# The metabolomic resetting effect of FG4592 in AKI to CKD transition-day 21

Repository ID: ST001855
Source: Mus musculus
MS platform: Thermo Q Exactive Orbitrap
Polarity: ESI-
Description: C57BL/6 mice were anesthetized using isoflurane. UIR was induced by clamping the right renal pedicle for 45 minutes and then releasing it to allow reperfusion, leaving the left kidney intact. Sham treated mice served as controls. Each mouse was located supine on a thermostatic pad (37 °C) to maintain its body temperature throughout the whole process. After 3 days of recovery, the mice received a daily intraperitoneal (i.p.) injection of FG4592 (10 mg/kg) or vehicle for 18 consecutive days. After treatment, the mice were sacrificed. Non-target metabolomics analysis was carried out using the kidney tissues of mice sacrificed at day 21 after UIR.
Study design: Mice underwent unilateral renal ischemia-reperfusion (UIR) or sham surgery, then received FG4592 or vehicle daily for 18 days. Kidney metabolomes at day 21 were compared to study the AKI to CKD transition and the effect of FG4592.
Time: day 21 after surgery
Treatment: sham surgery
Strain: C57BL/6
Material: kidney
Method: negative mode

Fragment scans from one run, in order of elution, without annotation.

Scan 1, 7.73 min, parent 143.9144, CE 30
99.924[100]
100.075[3]
100.924[8]
143.915[18]

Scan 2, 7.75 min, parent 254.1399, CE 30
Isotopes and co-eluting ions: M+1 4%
74.023[100]
254.141[4]

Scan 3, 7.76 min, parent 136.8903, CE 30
92.049[5]
93.033[73]
93.044[30]
94.028[5]
99.924[3]
108.044[4]
109.003[16]
136.891[100]

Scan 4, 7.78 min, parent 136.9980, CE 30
92.049[5]
93.033[100]
93.044[41]
94.028[10]
99.924[4]
108.044[4]
109.003[19]

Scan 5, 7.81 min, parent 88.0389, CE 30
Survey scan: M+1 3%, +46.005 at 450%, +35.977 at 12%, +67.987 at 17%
59.012[18]
71.012[18]
88.039[100]

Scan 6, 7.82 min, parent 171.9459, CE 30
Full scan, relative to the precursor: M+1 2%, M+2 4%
74.023[4]
99.924[42]
111.080[9]
115.919[98]
116.919[8]
127.075[4]
127.112[3]
128.106[4]
130.086[21]
154.947[41]
171.946[100]

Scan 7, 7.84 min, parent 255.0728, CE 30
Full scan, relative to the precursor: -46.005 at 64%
74.023[27]
102.034[15]
120.155[15]
180.215[16]
219.845[94]
237.869[100]

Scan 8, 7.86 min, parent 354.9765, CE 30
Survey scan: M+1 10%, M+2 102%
51.706[44]
53.830[54]
53.835[40]
56.556[41]
59.932[41]
61.580[45]
62.197[45]
86.663[52]
92.674[100]
103.130[46]
130.798[55]
210.587[57]

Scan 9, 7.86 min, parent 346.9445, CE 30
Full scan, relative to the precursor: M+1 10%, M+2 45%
51.643[50]
61.783[43]
62.370[47]
64.123[49]
66.322[46]
70.899[50]
75.936[62]
92.672[100]
97.656[60]
191.350[62]
192.492[62]
304.593[66]
309.940[68]

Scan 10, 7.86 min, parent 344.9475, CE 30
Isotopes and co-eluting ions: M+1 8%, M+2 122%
50.018[68]
61.986[70]
93.926[94]
154.039[91]
237.161[87]
291.696[100]

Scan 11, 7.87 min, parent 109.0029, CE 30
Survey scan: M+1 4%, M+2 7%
53.916[5]
65.997[6]
66.033[63]
67.028[7]
67.074[5]
74.009[5]
76.051[6]
80.000[6]
109.003[100]

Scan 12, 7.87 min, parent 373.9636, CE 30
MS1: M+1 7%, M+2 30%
61.987[100]

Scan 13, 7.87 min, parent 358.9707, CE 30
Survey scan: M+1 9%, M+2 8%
92.670[70]
92.676[100]
110.709[58]
123.607[63]
130.131[62]
141.566[56]
146.811[59]
306.616[77]
345.821[66]

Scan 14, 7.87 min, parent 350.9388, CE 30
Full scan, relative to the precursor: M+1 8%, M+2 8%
61.987[100]
65.300[17]
77.558[20]
79.418[14]
83.185[15]
83.623[15]
85.641[18]
92.673[36]
97.872[17]
116.875[17]
204.739[17]

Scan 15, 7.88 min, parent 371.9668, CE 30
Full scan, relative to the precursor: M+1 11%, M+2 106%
61.987[100]

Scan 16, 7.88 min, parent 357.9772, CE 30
63.902[58]
82.952[54]
107.131[55]
142.161[57]
156.023[68]
174.955[89]
213.046[100]
228.126[71]

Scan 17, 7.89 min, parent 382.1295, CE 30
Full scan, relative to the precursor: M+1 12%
61.987[100]

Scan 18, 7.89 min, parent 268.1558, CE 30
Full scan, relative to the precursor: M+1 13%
74.023[100]
268.156[15]

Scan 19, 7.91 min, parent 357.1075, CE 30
52.935[5]
54.013[6]
146.081[13]
174.955[11]
277.123[100]
278.126[26]
279.120[7]

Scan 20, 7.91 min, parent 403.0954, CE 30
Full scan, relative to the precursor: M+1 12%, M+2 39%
82.953[100]

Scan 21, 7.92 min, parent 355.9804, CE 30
129.065[3]
130.031[4]
146.081[13]
174.955[5]
214.871[3]
217.119[7]
277.123[100]
278.126[20]

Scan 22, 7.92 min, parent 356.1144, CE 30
118.032[5]
146.081[12]
147.058[3]
168.123[3]
174.955[5]
217.119[6]
219.126[3]
254.280[3]
277.123[100]
277.153[4]
278.127[19]

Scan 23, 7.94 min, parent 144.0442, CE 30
99.924[100]
100.075[4]
100.925[11]
115.920[3]
144.044[25]

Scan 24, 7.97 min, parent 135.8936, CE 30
80.963[5]
92.024[100]
92.049[11]
93.027[8]
93.033[44]
93.044[13]
99.924[11]
108.044[9]
109.003[10]
135.893[47]

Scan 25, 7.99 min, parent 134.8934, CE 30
92.024[37]
92.049[1]
99.924[2]
107.035[2]
134.893[100]

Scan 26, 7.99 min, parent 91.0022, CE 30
56.547[87]
56.792[75]
88.513[100]

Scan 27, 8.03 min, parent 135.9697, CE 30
80.964[3]
92.024[90]
92.049[13]
93.033[100]
93.044[36]
99.924[12]
108.044[13]
109.003[22]
135.970[78]

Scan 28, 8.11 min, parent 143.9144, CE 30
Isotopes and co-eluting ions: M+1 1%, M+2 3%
99.924[100]
100.075[3]
100.924[9]
143.914[20]

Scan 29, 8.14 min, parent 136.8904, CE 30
92.049[5]
93.033[67]
93.044[25]
94.028[4]
99.924[3]
108.044[3]
109.003[16]
136.891[100]

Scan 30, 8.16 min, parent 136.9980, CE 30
92.049[5]
93.033[100]
93.044[39]
94.028[8]
94.036[4]
99.924[6]
108.044[5]
109.003[32]
